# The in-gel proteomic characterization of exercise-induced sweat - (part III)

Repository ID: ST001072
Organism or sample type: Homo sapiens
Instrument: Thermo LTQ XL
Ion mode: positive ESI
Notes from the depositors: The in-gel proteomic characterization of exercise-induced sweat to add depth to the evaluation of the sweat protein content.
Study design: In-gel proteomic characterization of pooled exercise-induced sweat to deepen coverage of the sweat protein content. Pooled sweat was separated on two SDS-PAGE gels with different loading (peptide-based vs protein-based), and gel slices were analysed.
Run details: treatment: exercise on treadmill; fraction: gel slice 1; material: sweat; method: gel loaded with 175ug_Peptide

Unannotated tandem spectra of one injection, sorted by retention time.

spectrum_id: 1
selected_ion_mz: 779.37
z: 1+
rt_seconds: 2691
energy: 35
mz_array: [762.44,761.56,760.81,751.46,750.86,744.44,743.71,734.47,733.54,707.47,666.34,665.50,664.39,649.28,648.32,647.35,646.50,636.32,631.33,619.34,591.21,552.27,551.26,534.20,533.23,480.24,437.21,347.28]
intensity_array: [100.0,92.5,22.8,41.7,7.5,20.0,8.1,15.9,7.9,5.8,53.1,7.9,42.9,6.0,9.3,13.3,10.9,7.1,6.4,6.6,6.6,7.6,41.2,18.4,5.7,30.1,13.0,6.2]

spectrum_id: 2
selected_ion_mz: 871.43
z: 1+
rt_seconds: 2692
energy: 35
mz_array: [861.79,853.45,852.69,835.84,834.91,813.83,812.97,807.50,756.65,743.32,725.39,724.76,707.32,697.42,627.30,626.27,608.26,598.34,512.33,494.28,489.41,383.32,366.13]
intensity_array: [3.2,31.3,18.0,3.2,5.5,4.0,4.7,3.8,4.3,14.2,100.0,10.8,11.8,22.1,4.2,41.1,5.9,5.8,11.6,5.8,4.4,6.1,5.7]

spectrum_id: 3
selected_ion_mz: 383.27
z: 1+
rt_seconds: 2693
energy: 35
mz_array: [382.94,369.26,366.04,365.12,364.38,355.21,354.58,347.23,342.04,339.06,338.06,337.11,311.20,308.31,298.31,297.69,288.90,284.25,283.44,270.06,269.46,255.23,253.17,252.13,246.24,237.14,225.15,209.10]
intensity_array: [4.9,3.5,19.0,95.4,12.9,100.0,18.1,10.6,3.6,10.0,17.2,3.6,4.5,3.6,8.1,6.2,4.3,8.2,3.4,63.3,10.7,5.4,3.6,7.6,6.3,96.3,4.1,24.8]

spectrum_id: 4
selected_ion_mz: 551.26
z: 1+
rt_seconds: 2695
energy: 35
mz_array: [534.23,533.24,532.38,523.25,522.58,516.25,515.12,507.25,506.24,505.12,438.21,437.17,409.29,381.28,365.31,363.08,347.30,324.21,252.04,249.05]
intensity_array: [100.0,46.7,5.7,26.8,3.3,14.2,6.1,3.6,13.5,3.7,13.7,8.6,3.7,5.2,3.9,6.7,8.6,4.0,19.5,3.7]

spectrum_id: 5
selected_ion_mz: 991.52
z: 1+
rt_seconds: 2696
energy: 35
mz_array: [974.54,973.54,972.71,963.47,962.32,956.58,955.74,947.70,946.55,892.51,878.35,876.57,862.56,861.38,860.47,859.74,850.57,805.47,779.48,777.46,765.53,764.49,763.54,761.43,692.41,664.47,579.22,551.23]
intensity_array: [84.0,82.4,30.0,55.4,5.8,13.2,9.9,5.4,20.4,18.8,100.0,9.9,10.4,9.5,14.8,5.2,5.7,9.6,5.4,8.4,6.4,6.2,8.7,7.9,7.4,8.8,5.4,12.1]

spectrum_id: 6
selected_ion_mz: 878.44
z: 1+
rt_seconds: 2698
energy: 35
mz_array: [861.48,860.55,859.61,850.48,849.85,843.41,842.37,833.45,832.43,814.46,813.43,779.39,765.40,764.67,763.41,762.35,761.35,749.43,748.47,747.42,692.48,666.42,664.39,651.30,650.37,579.36,551.37,480.34]
intensity_array: [100.0,89.5,23.2,51.8,13.2,18.1,6.0,23.1,6.3,7.1,16.3,13.7,54.2,11.7,9.5,6.1,18.2,7.1,5.6,5.8,8.7,7.1,11.5,7.1,6.5,8.0,12.4,6.3]

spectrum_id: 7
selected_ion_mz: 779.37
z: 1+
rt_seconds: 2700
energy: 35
mz_array: [762.38,761.39,760.63,751.38,744.45,743.72,734.52,733.71,707.42,666.38,665.59,664.34,649.25,648.30,647.35,646.48,636.34,632.41,619.28,609.41,591.33,551.28,534.28,533.29,480.24,437.18,347.12,252.07]
intensity_array: [100.0,72.5,9.8,41.9,18.2,10.2,12.9,7.8,5.2,35.9,7.4,37.6,6.3,6.8,11.2,8.5,5.3,4.1,5.6,5.4,5.7,33.4,13.0,4.9,20.8,11.2,4.0,4.7]

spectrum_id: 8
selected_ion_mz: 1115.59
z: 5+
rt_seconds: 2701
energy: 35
mz_array: [1445.61,1413.61,1343.49,1286.03,1267.02,1266.00,1257.55,1256.74,1228.97,1224.50,1213.01,1200.68,1199.99,1184.08,1175.50,1103.30,1099.96,1099.15,1098.50,1096.23,1094.46,1056.24,1045.58,964.14,959.40,942.91,932.55,845.39]
intensity_array: [23.7,14.3,31.7,14.3,13.7,13.8,27.3,16.1,39.3,20.1,29.2,14.0,15.9,19.6,22.0,100.0,76.1,85.1,13.8,13.2,16.4,26.4,18.8,20.5,16.9,19.3,16.5,15.4]

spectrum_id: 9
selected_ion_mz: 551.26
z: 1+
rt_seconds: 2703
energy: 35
mz_array: [534.22,533.20,532.32,523.22,522.45,516.26,515.10,506.37,505.74,466.31,438.17,437.22,419.36,381.20,365.28,363.34,347.37,346.75,324.17,306.11,252.10]
intensity_array: [100.0,50.9,5.7,24.5,3.4,13.9,7.3,11.5,6.3,3.3,12.5,9.6,3.9,4.1,3.0,4.7,5.7,3.6,4.5,3.6,18.3]

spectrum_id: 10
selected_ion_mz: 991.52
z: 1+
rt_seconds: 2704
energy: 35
mz_array: [974.51,973.52,972.56,963.58,962.61,956.61,955.95,947.62,946.62,945.82,944.68,892.52,878.55,877.74,876.54,862.47,861.51,860.36,832.43,805.48,779.55,777.36,764.49,763.53,761.39,692.37,664.46,551.19]
intensity_array: [97.2,100.0,45.9,63.1,14.3,15.9,10.0,8.1,24.3,13.9,7.0,25.2,82.0,20.9,14.4,6.8,9.3,27.8,6.8,16.5,7.6,11.0,6.5,9.1,10.5,9.7,10.0,8.9]

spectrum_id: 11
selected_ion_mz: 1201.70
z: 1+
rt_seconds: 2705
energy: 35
mz_array: [1184.65,1183.71,1182.82,1180.71,1171.74,1169.19,1168.47,1166.66,1165.83,1157.85,1153.82,1141.60,1139.59,1136.64,1124.83,1123.69,1045.74,1044.75,1027.61,1009.82,940.60,932.64,845.50,826.49,808.51,758.53,713.44,695.54]
intensity_array: [55.3,100.0,14.5,9.1,37.5,8.9,8.5,16.8,13.1,29.6,13.4,43.0,9.8,7.1,11.7,13.5,25.7,11.8,14.6,7.9,20.3,7.4,9.9,22.4,8.4,10.7,8.0,8.2]

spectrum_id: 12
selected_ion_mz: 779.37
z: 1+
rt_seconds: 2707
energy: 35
mz_array: [762.33,761.36,760.58,751.47,750.79,744.49,743.86,734.38,733.33,707.47,666.35,665.50,664.37,649.25,648.32,647.30,646.25,636.39,619.37,591.29,552.28,551.28,534.30,533.23,480.27,437.16,347.14,252.05]
intensity_array: [100.0,85.0,7.2,35.2,5.0,13.2,12.2,18.4,6.5,6.0,41.2,6.4,43.4,8.2,9.6,13.7,6.8,7.8,6.3,6.4,5.3,36.0,13.8,5.9,24.2,14.3,5.2,4.4]

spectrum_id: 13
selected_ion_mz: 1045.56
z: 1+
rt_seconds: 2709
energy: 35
mz_array: [1028.69,1027.62,1026.85,1025.69,1023.22,1016.52,1015.60,1013.82,1013.09,1010.69,1009.66,1008.68,1001.73,1001.04,997.62,985.65,983.60,980.27,962.04,932.53,931.55,845.61,827.61,758.45,741.21,723.87,652.58,634.38]
intensity_array: [47.9,100.0,33.8,7.8,6.7,5.2,34.0,10.6,14.9,13.3,9.7,7.1,28.2,15.3,8.1,5.1,9.3,5.8,5.1,9.4,8.5,10.0,7.0,22.9,9.9,5.2,5.4,5.2]

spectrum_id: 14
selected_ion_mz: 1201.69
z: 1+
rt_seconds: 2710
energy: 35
mz_array: [1186.65,1184.68,1183.79,1182.98,1180.85,1171.75,1169.40,1168.53,1166.76,1165.74,1157.72,1156.57,1141.76,1139.79,1136.80,1124.66,1123.61,1045.71,1027.68,1009.66,983.39,940.56,932.54,826.54,808.60,758.65,698.41,612.35]
intensity_array: [12.0,61.7,100.0,27.5,9.2,34.4,15.3,9.0,17.4,15.9,35.8,9.6,41.0,6.7,7.2,8.8,13.9,21.1,12.7,9.3,6.5,22.9,8.1,23.5,9.0,13.3,7.5,7.6]

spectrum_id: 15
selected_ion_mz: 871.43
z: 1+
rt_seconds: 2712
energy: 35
mz_array: [854.52,853.47,852.66,851.85,850.70,849.61,842.45,835.05,832.84,828.16,824.76,812.96,756.87,743.53,742.85,725.49,724.88,707.32,697.46,696.75,627.55,626.25,598.37,512.38,494.35,489.34,383.21,366.35]
intensity_array: [5.7,59.1,21.2,6.6,12.2,4.8,6.1,11.7,6.1,4.8,7.7,9.5,8.1,7.5,5.8,100.0,22.1,10.4,16.5,4.6,4.7,46.2,5.5,11.6,6.3,5.7,5.4,6.5]

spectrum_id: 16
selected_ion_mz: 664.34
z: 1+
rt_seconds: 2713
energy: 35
mz_array: [647.49,646.53,645.84,644.82,643.82,636.39,629.25,628.16,627.51,620.51,619.27,617.99,601.06,583.82,579.22,570.75,569.93,551.25,550.08,535.39,533.36,478.08,448.48,437.33,365.18,347.25,324.19,252.21]
intensity_array: [100.0,75.2,48.1,4.3,3.5,44.2,19.1,7.5,4.2,6.6,29.8,5.4,5.1,3.6,4.3,3.4,4.5,25.8,9.8,7.7,3.7,5.7,3.3,4.0,7.6,10.2,3.4,6.6]

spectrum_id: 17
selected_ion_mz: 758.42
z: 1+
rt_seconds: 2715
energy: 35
mz_array: [748.86,741.45,740.34,739.18,737.76,729.68,723.55,722.57,721.79,714.49,713.35,712.31,698.47,697.61,696.31,694.54,681.53,673.36,664.98,663.46,643.92,590.49,584.34,566.33,497.27,489.27,480.34,252.09]
intensity_array: [5.9,58.2,100.0,6.7,6.7,7.4,5.1,12.3,6.4,24.2,6.2,8.1,15.3,6.1,6.5,7.6,5.2,5.7,5.6,7.5,11.2,5.5,5.7,5.7,8.1,7.3,5.2,4.8]

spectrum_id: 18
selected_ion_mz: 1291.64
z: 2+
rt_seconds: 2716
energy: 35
mz_array: [1955.03,1808.96,1807.96,1679.85,1678.88,1662.01,1552.04,1550.90,1438.97,1437.76,1380.73,1274.51,1273.47,1252.94,1251.80,1146.58,1145.43,1089.69,1088.71,1034.87,977.99,961.63,960.65,813.49,775.23,685.53,628.20,515.03]
intensity_array: [15.1,15.1,27.4,17.0,18.9,15.1,25.8,41.7,47.8,100.0,15.1,36.7,20.6,27.4,66.5,13.3,32.6,15.9,37.4,27.7,11.3,13.3,63.9,20.4,21.8,11.8,28.0,22.0]

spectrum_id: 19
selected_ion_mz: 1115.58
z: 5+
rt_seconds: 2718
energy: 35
mz_array: [1446.05,1414.10,1343.74,1343.14,1334.95,1285.63,1266.48,1265.72,1257.01,1229.38,1228.69,1213.18,1200.83,1200.07,1175.71,1175.05,1159.41,1103.30,1100.20,1099.33,1098.58,1097.35,1056.31,1045.61,1043.57,964.26,942.79,932.45]
intensity_array: [17.9,10.1,17.0,13.6,11.4,15.3,9.7,9.9,18.4,22.7,21.1,18.9,10.9,21.0,18.5,10.1,11.6,100.0,49.2,61.9,17.0,9.8,22.7,12.5,12.3,22.9,11.7,13.0]

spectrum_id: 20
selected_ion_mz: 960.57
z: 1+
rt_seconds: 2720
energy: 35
mz_array: [943.52,942.54,941.62,940.12,933.43,929.25,928.28,927.60,926.88,925.87,925.17,924.06,919.45,918.57,915.60,914.55,913.70,905.98,896.73,873.83,846.34,845.63,844.84,813.09,670.45,668.46,542.28,529.24]
intensity_array: [50.5,35.2,15.6,6.3,5.8,7.5,100.0,60.8,11.5,7.8,10.6,6.5,11.6,7.7,5.5,7.6,6.9,5.8,7.8,6.6,6.4,10.6,19.2,9.6,6.2,9.2,6.0,5.5]

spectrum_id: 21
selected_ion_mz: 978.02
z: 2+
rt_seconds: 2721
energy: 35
mz_array: [1781.86,1550.95,1438.94,1437.93,1380.72,1252.81,1251.77,1089.72,1088.76,965.51,964.17,961.50,960.50,959.40,957.14,949.08,947.24,942.34,941.36,913.41,863.36,840.12,831.66,830.86,814.48,813.61,776.19,767.43]
intensity_array: [8.6,8.1,10.4,41.2,8.1,15.4,38.0,8.3,30.2,14.1,7.7,29.0,100.0,44.5,9.0,12.4,9.0,12.4,7.8,14.8,8.7,17.8,40.5,10.7,9.3,20.0,12.9,7.9]

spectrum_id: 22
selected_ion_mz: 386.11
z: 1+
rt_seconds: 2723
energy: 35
mz_array: [386.00,369.07,368.09,367.25,358.23,357.47,350.23,349.13,344.97,342.00,341.06,340.36,300.23,298.41,295.17,294.22,277.14,276.08,271.27,256.91,243.12,225.97,224.96,208.02,186.09,179.05,162.05,133.10]
intensity_array: [12.3,44.9,100.0,91.7,28.7,26.5,26.2,9.1,13.5,11.5,15.0,8.2,8.7,8.2,19.1,10.7,8.5,39.1,9.7,21.8,21.2,18.1,44.1,57.5,11.4,77.4,8.9,13.9]

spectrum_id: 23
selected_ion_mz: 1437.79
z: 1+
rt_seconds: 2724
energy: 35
mz_array: [1420.74,1419.69,1418.67,1417.81,1416.68,1414.47,1409.66,1408.58,1406.06,1405.16,1404.06,1402.87,1401.65,1400.76,1396.34,1393.67,1391.52,1373.77,1345.96,1340.36,1332.07,1263.60,1251.64,1246.78,1245.93,1234.82,1088.67,1045.38]
intensity_array: [95.8,100.0,39.8,13.9,26.6,12.0,23.5,20.0,11.9,32.2,12.5,32.3,15.4,17.7,15.9,14.2,20.8,59.3,11.1,11.3,13.8,17.4,75.7,13.1,11.7,12.0,12.4,14.3]

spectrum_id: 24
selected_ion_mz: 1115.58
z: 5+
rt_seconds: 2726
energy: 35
mz_array: [1446.61,1445.55,1414.29,1344.00,1343.22,1334.61,1285.98,1257.44,1229.20,1228.55,1212.96,1201.72,1200.49,1184.62,1175.24,1103.48,1102.88,1100.38,1099.69,1098.99,1094.89,1056.23,1045.60,964.85,964.05,959.59,958.51,932.59]
intensity_array: [20.9,14.9,14.8,31.0,15.3,16.0,23.4,40.6,39.0,14.4,36.9,16.4,20.9,15.8,21.9,100.0,30.5,20.7,75.0,56.4,16.2,36.2,16.6,17.0,21.3,15.7,13.8,16.2]

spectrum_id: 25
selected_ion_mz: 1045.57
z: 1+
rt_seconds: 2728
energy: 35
mz_array: [1028.61,1027.67,1027.01,1016.46,1015.62,1011.51,1010.63,1009.55,1001.64,1000.85,998.70,997.66,992.69,983.65,931.68,845.69,827.78,758.50,741.50,698.53,521.30,520.67,503.45,409.32]
intensity_array: [36.3,100.0,19.0,3.3,33.9,3.5,12.7,10.7,28.2,5.6,4.0,6.2,3.8,8.0,4.2,5.2,5.9,19.5,8.6,5.0,4.9,3.4,4.4,3.5]

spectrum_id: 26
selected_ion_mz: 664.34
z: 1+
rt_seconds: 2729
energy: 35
mz_array: [647.41,646.41,645.68,636.37,635.72,629.46,628.38,620.62,619.59,618.94,618.31,602.33,601.23,551.34,550.39,535.41,534.43,533.41,527.53,517.34,516.32,478.16,438.19,437.34,365.30,347.28,324.17,252.17]
intensity_array: [100.0,78.8,22.5,35.4,10.6,19.8,7.3,4.1,13.2,5.7,5.5,4.7,5.4,29.3,4.8,5.7,4.2,6.2,4.5,3.8,5.1,7.1,5.5,5.8,6.3,3.6,3.2,5.8]

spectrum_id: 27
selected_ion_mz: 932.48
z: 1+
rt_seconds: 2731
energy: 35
mz_array: [915.52,914.52,913.48,902.61,901.98,898.44,897.50,896.51,888.54,887.86,885.53,884.53,879.56,870.64,867.54,858.53,827.45,758.42,741.38,723.48,698.44,680.33,590.44,573.31,539.29,521.24,503.17,359.18]
intensity_array: [42.5,100.0,15.9,38.8,9.0,4.1,9.8,12.0,25.7,5.5,4.3,12.0,3.9,5.7,4.0,4.2,6.1,17.4,19.2,4.7,7.1,4.3,4.2,3.8,4.9,8.9,5.1,4.6]

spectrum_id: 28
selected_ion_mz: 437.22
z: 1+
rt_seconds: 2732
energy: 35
mz_array: [420.10,419.16,409.28,400.98,392.97,392.18,391.23,352.25,336.17,324.12,306.14,290.12,267.11,264.15,263.30,251.10,249.04,223.08,221.12,206.20,178.09,175.94,156.05]
intensity_array: [9.4,100.0,98.3,4.1,4.0,5.6,8.0,9.5,3.3,31.8,5.7,7.3,69.2,6.1,4.1,12.0,84.7,3.9,16.4,3.4,4.8,3.7,12.3]

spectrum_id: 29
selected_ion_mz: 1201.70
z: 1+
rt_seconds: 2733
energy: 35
mz_array: [1184.66,1183.69,1171.75,1166.67,1165.86,1157.71,1153.65,1148.73,1141.70,1140.98,1139.78,1124.69,1123.73,1097.64,1045.69,1044.68,1027.66,1009.41,951.59,940.57,932.48,845.60,827.52,826.53,808.65,758.58,713.40,612.43]
intensity_array: [40.3,100.0,24.5,13.7,12.6,28.2,7.2,5.9,45.6,4.8,6.0,5.8,11.2,5.3,25.2,9.3,15.3,11.4,5.7,22.8,9.4,6.1,6.6,19.9,8.8,10.7,6.2,7.1]

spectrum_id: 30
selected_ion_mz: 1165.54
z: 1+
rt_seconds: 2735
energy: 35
mz_array: [1146.56,1101.47]
intensity_array: [3.1,100.0]
